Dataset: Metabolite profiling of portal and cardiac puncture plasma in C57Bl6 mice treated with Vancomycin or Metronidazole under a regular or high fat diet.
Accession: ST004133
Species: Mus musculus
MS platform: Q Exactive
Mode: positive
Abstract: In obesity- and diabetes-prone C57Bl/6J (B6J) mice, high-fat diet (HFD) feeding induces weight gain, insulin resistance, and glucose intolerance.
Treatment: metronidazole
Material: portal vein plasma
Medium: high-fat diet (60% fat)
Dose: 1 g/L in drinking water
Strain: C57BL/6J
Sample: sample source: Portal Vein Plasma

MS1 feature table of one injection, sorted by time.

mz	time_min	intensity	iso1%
246.071	6.23	9.5e5	-
533.357	6.23	8.6e5	-
144.080	6.24	1.6e6	-
640.188	6.24	2.0e6	-
77.037	6.24	1.6e6	-
91.053	6.24	7.3e5	-
160.044	6.25	1.8e6	-
78.045	6.25	1.1e6	-
533.362	6.25	9.2e5	-
107.048	6.25	6.8e5	-
160.103	6.25	5.7e5	-
126.065	6.25	1.8e6	-
168.043	6.26	1.5e6	-
230.083	6.26	2.9e6	-
454.075	6.26	2.3e6	-
331.066	6.27	1.7e6	-
640.187	6.28	6.6e5	-
171.148	6.28	6.4e5	-
127.021	6.28	2.8e6	-
127.018	6.28	1.2e6	-
130.158	6.28	8.6e5	-
273.017	6.28	5.5e5	-
143.048	6.29	1.1e6	-
523.045	6.29	1.1e6	-
80.024	6.29	5.3e5	-
398.030	6.29	1.6e6	-
376.048	6.30	2.8e6	11
146.979	6.30	5.5e5	-
319.109	6.30	5.4e5	-
751.087	6.30	4.8e5	-
327.144	6.30	3.6e5	-
278.209	6.30	3.0e5	-
144.032	6.30	2.9e5	-
167.047	6.30	2.9e6	-
333.124	6.30	6.2e5	-
467.295	6.30	3.8e5	-
343.121	6.30	2.6e5	-
83.060	6.30	5.5e5	-
485.305	6.30	3.3e5	-
252.033	6.30	2.9e5	-
